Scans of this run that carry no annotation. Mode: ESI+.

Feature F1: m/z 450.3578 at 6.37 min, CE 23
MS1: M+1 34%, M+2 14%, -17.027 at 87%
<mz_values>384.2168 277.8382 238.9171 182.0111 114.0882 50.9482</mz_values>
<intensity_values>100 89 75 78 82 77</intensity_values>

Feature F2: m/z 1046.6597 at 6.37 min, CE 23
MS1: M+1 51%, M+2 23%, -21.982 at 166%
<mz_values>1046.6595 884.6028</mz_values>
<intensity_values>100 1</intensity_values>

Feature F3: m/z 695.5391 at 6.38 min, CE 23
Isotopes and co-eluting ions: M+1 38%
<mz_values>695.5337 557.0029 184.0732 77.0901</mz_values>
<intensity_values>31 2 100 2</intensity_values>

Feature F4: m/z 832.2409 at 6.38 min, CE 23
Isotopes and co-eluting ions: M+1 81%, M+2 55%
<mz_values>505.2305 503.1080 450.9011 429.0896 415.0368 359.0284 355.0699 336.7046 330.1783 299.0614 283.0195 281.0526 239.0950 228.1064 221.0843 184.0733</mz_values>
<intensity_values>18 9 8 16 15 18 100 6 8 33 8 11 22 7 15 59</intensity_values>

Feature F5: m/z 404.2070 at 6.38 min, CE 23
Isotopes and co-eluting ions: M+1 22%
<mz_values>213.2764 112.5147 96.7775 93.7683 83.8336 76.9818</mz_values>
<intensity_values>97 100 95 95 94 98</intensity_values>

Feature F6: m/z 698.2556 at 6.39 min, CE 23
<mz_values>639.4551 639.3978 638.4515 515.4629 515.4185 514.4586 369.1222 295.1036 239.0951 221.0841 184.0733 146.9821 102.1277 86.0964</mz_values>
<intensity_values>64 2 100 13 2 31 4 5 3 5 5 4 2 9</intensity_values>

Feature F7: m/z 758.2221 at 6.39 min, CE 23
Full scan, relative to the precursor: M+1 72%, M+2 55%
<mz_values>758.2224 697.5289 503.1074 429.0889 415.0370 359.0285 355.0695 341.0183 299.0617 295.1037 281.0510 239.0950 225.0432 221.0848 207.9980 184.0735 167.0559 149.0450</mz_values>
<intensity_values>5 4 62 57 47 35 38 10 100 9 25 21 9 15 4 26 10 6</intensity_values>

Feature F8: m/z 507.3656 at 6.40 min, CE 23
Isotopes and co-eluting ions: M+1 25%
<mz_values>507.3652 341.2686 249.8619 215.1753 143.0515 112.8609 66.9042 59.0671</mz_values>
<intensity_values>100 1 1 1 1 1 1 1</intensity_values>

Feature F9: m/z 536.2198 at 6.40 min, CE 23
<mz_values>508.4341 503.1082 415.0370 359.0284 299.0619 280.2631 263.2371 201.0657</mz_values>
<intensity_values>26 51 56 43 100 40 31 35</intensity_values>

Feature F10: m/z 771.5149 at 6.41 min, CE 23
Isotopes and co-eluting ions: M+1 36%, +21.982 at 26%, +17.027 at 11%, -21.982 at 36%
<mz_values>771.5136 713.4930 685.2331 617.3170 547.3345 543.8979 459.2479 447.2479 445.2320 433.2328 339.2896 313.2739 282.3023 227.2556 210.9875 184.0736 120.9663</mz_values>
<intensity_values>50 7 7 7 6 7 89 75 80 100 9 12 7 7 6 35 26</intensity_values>

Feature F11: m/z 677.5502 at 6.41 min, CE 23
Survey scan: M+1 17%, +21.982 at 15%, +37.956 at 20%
<mz_values>184.0733</mz_values>
<intensity_values>100</intensity_values>

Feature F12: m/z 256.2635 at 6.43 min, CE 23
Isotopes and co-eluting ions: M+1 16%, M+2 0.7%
<mz_values>256.2632</mz_values>
<intensity_values>100</intensity_values>

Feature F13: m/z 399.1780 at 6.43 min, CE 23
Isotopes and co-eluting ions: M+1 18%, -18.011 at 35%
<mz_values>399.1776 381.3542 380.3539 222.0921 211.0613 168.0105 161.2101 134.1174 116.1071 57.0700</mz_values>
<intensity_values>100 2 1 1 1 1 1 2 1 1</intensity_values>

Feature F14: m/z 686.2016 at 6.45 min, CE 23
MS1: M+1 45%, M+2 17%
<mz_values>686.2047 545.4575 431.0865 430.0889 429.0894 361.0272 360.0284 359.0284 357.0676 356.0674 355.0707 341.0183 299.0611 239.0942 221.0844 186.0775 185.0767 184.0733</mz_values>
<intensity_values>16 13 100 37 63 22 17 22 33 14 38 15 10 15 13 11 23 83</intensity_values>

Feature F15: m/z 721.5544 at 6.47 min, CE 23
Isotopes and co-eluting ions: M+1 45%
<mz_values>721.5554 184.0733</mz_values>
<intensity_values>23 100</intensity_values>

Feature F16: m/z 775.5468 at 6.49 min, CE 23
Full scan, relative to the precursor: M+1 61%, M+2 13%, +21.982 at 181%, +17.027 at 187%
<mz_values>471.2137 418.7975 339.2897 184.0734</mz_values>
<intensity_values>6 8 22 100</intensity_values>

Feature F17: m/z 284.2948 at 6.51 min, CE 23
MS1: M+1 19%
<mz_values>284.2947</mz_values>
<intensity_values>100</intensity_values>

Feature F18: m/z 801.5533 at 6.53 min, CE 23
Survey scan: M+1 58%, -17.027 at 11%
<mz_values>616.5369 491.8582 373.6572 219.1744 185.0770 184.0734 164.7990 122.9974 101.8862 87.9423</mz_values>
<intensity_values>4 2 3 100 3 26 2 2 2 2</intensity_values>

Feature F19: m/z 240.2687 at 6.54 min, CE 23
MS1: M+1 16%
<mz_values>240.2685 97.1011</mz_values>
<intensity_values>100 1</intensity_values>

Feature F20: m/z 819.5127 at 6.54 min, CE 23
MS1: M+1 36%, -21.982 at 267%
<mz_values>819.5118 746.5542 648.2272 463.2207 395.2208 377.4520 248.9562 184.0731 132.9464 89.9996</mz_values>
<intensity_values>100 2 1 3 1 1 1 17 1 1</intensity_values>

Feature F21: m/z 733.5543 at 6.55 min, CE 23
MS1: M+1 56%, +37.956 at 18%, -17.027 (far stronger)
<mz_values>733.5519 549.4872 184.0733</mz_values>
<intensity_values>25 3 100</intensity_values>

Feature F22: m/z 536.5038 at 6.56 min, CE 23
<mz_values>536.5035 520.1419 519.1395 514.1298 503.1076 415.0348 299.0616 298.2737 281.0505 280.2634 263.2365 258.9202 245.2266 159.8758</mz_values>
<intensity_values>100 3 4 3 8 3 14 13 4 42 24 3 10 2</intensity_values>

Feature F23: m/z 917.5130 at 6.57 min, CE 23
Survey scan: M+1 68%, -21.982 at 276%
<mz_values>917.5120 694.9285 461.5083 286.9903</mz_values>
<intensity_values>100 1 1 21</intensity_values>

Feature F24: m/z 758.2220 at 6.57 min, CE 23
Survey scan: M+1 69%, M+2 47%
<mz_values>758.2211 503.1075 429.0891 415.0370 359.0286 355.0699 341.0180 339.2906 299.0617 295.1038 281.0504 239.0952 225.0432 221.0846 207.9983 184.0734 167.0559 149.0450</mz_values>
<intensity_values>9 53 60 45 42 45 12 7 100 9 31 26 13 16 7 36 11 11</intensity_values>

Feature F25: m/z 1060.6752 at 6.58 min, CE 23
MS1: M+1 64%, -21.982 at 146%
<mz_values>1060.6750</mz_values>
<intensity_values>100</intensity_values>

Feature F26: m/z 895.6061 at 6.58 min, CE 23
<mz_values>653.5106 636.5024 635.5006 613.5188 327.2886 283.0188</mz_values>
<intensity_values>2 3 50 21 3 100</intensity_values>

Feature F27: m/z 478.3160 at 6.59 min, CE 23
<mz_values>474.7731 462.2369 330.1730 307.3284 292.7080 79.9277</mz_values>
<intensity_values>100 98 97 92 94 86</intensity_values>

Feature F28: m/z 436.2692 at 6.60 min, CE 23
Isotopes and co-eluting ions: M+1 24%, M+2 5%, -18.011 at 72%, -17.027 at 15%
<mz_values>251.5778 200.7385 180.1448 163.8532 129.7478 94.5019 90.6465 89.7439 88.3398 74.4795 67.4214 66.5997 63.5378 57.3438 56.9604 53.1590</mz_values>
<intensity_values>96 93 91 88 92 95 100 95 96 92 87 86 86 90 87 86</intensity_values>

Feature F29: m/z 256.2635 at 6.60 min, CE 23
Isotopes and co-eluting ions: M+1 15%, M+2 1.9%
<mz_values>256.2633</mz_values>
<intensity_values>100</intensity_values>

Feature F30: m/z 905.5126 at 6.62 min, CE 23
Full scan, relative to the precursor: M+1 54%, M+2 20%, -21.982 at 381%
<mz_values>905.5124 635.2546 286.9902</mz_values>
<intensity_values>100 1 20</intensity_values>

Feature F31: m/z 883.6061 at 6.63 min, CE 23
<mz_values>641.5114 624.5041 623.5004 602.5223 601.5187 327.2898 283.0188</mz_values>
<intensity_values>3 4 47 2 20 4 100</intensity_values>

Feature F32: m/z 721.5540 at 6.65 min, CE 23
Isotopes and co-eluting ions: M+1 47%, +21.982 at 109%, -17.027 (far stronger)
<mz_values>721.5526 184.0732</mz_values>
<intensity_values>18 100</intensity_values>

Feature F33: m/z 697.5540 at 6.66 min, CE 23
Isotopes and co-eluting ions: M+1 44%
<mz_values>697.5535 184.0732</mz_values>
<intensity_values>21 100</intensity_values>

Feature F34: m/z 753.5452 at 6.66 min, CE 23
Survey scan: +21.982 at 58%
<mz_values>694.4502 693.4457 570.4569 569.5361 569.4533 568.5347 548.4758 332.3203 184.0733 146.9818 86.0966</mz_values>
<intensity_values>31 3 17 2 3 100 4 3 20 7 4</intensity_values>

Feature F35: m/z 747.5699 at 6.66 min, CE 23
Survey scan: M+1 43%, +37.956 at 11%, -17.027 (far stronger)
<mz_values>747.5692 563.5027 184.0732</mz_values>
<intensity_values>23 7 100</intensity_values>

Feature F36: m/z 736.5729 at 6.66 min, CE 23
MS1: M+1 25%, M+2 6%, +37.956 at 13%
<mz_values>736.5726 595.4716 185.0770 184.0732</mz_values>
<intensity_values>23 4 13 100</intensity_values>

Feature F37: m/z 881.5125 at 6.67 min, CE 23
<mz_values>881.5128 714.0327 577.5200 525.1912 352.3996 286.9899 278.9413 167.0004 136.0437</mz_values>
<intensity_values>100 1 2 2 1 16 1 1 1</intensity_values>

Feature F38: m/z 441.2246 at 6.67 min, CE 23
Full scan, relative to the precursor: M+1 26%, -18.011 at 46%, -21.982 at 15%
<mz_values>441.2244 366.2348 189.9514 169.0982 106.1066 96.0998 74.0977 52.0534</mz_values>
<intensity_values>100 1 1 1 2 1 1 1</intensity_values>

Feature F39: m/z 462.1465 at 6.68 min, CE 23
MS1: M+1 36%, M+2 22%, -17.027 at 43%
<mz_values>412.3163 370.0461 299.2531 141.1260 131.9422</mz_values>
<intensity_values>89 100 95 82 79</intensity_values>

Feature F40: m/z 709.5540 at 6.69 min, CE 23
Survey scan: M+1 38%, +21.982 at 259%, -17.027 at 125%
<mz_values>709.5536 184.0733</mz_values>
<intensity_values>20 100</intensity_values>

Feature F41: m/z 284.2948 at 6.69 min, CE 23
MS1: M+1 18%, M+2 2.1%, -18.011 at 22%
<mz_values>284.2946</mz_values>
<intensity_values>100</intensity_values>

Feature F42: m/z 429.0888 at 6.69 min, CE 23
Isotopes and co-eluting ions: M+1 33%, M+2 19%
<mz_values>361.0265 360.0290 359.0285 342.0182 341.0176 168.0544 167.0555 150.0433 149.0448 91.0574 73.0468</mz_values>
<intensity_values>6 100 34 28 8 2 7 2 8 11 12</intensity_values>

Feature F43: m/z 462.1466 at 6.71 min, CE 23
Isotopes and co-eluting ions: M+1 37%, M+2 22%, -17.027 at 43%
<mz_values>186.3967 166.1026 162.3240 158.6697 158.5100 149.9166 138.5746 127.8808 123.7781 106.5405 97.6290 84.5422</mz_values>
<intensity_values>77 82 70 92 77 75 88 100 76 91 82 79</intensity_values>

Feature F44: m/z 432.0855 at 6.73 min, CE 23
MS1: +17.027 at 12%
<mz_values>432.0870 363.0256 362.0261 361.0260 360.0291 359.0268 344.0152 343.0150 342.0182 169.0519 168.0548 167.0553 151.0416 149.0447 92.0570 91.0573 75.0436 73.0467</mz_values>
<intensity_values>87 4 100 40 22 3 29 11 7 3 3 6 4 6 3 11 3 14</intensity_values>

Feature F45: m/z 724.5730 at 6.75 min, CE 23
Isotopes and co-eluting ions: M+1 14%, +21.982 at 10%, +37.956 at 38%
<mz_values>724.5722 666.4819 185.0768 184.0732</mz_values>
<intensity_values>25 7 14 100</intensity_values>

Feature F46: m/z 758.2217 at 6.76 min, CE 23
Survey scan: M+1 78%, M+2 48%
<mz_values>699.4813 698.4769 575.4910 574.4847 503.1071 429.0885 415.0364 359.0285 355.0702 341.0176 299.0616 281.0511 239.0956 221.0846 184.0733 149.0450 146.9819 86.0966</mz_values>
<intensity_values>19 41 10 33 42 44 40 28 26 9 74 33 14 11 100 9 12 8</intensity_values>

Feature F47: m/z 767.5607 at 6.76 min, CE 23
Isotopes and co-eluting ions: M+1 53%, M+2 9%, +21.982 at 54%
<mz_values>626.5165 583.5511 582.5497 184.0732</mz_values>
<intensity_values>3 4 100 11</intensity_values>

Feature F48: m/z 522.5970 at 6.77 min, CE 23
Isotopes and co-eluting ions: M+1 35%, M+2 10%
<mz_values>522.5966</mz_values>
<intensity_values>100</intensity_values>

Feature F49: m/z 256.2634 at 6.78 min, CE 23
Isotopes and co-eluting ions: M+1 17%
<mz_values>256.2634</mz_values>
<intensity_values>100</intensity_values>

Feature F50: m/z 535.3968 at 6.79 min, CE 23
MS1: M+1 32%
<mz_values>535.3955 503.1088 445.5197 415.0355 370.3040 299.0614 281.0500 216.1554 169.9945 152.0305 104.9369 103.9824</mz_values>
<intensity_values>90 39 31 64 39 100 35 29 28 26 37 27</intensity_values>

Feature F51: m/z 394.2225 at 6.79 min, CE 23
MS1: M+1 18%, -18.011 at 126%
<mz_values>150.9068 141.9688 80.9330 56.9925</mz_values>
<intensity_values>84 77 100 75</intensity_values>

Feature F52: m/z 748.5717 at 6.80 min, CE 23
<mz_values>748.5702 563.5033 185.0768 184.0733</mz_values>
<intensity_values>25 45 10 100</intensity_values>

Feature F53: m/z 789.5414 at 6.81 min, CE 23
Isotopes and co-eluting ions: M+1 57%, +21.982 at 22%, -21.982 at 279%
<mz_values>789.5376 702.5100 604.5320 582.5499 207.9981 184.0736 120.9660</mz_values>
<intensity_values>40 8 13 24 100 9 2</intensity_values>

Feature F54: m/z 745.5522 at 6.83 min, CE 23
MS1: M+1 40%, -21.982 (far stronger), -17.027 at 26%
<mz_values>745.5530 686.4772 562.4846 185.0769 184.0732 146.9818 86.0963</mz_values>
<intensity_values>51 19 11 11 100 5 3</intensity_values>

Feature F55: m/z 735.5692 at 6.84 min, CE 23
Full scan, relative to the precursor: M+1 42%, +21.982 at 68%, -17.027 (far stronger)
<mz_values>735.5693 184.0732</mz_values>
<intensity_values>21 100</intensity_values>

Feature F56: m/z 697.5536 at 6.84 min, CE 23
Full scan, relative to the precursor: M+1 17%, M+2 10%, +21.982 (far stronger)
<mz_values>697.5528 184.0732</mz_values>
<intensity_values>20 100</intensity_values>

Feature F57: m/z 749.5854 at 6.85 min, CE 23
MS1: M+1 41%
<mz_values>749.5844 564.5067 184.0732</mz_values>
<intensity_values>22 4 100</intensity_values>

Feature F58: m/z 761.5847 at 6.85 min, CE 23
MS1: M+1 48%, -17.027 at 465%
<mz_values>761.5849 577.5187 184.0732</mz_values>
<intensity_values>21 19 100</intensity_values>

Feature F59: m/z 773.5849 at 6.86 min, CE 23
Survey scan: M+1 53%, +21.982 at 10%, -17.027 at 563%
<mz_values>773.5806 589.5182 184.0732</mz_values>
<intensity_values>17 5 100</intensity_values>

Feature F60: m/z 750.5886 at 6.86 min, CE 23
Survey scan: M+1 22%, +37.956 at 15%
<mz_values>750.5880 609.4872 185.0770 184.0733</mz_values>
<intensity_values>26 2 12 100</intensity_values>

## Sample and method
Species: Homo sapiens
Acquired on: Thermo Orbitrap Exploris 240
Material: cultured fibroblast cells
Strain: HFF-hTERT fibroblasts
Time: 72 hours post infection
Treatment: mock infection
Sample: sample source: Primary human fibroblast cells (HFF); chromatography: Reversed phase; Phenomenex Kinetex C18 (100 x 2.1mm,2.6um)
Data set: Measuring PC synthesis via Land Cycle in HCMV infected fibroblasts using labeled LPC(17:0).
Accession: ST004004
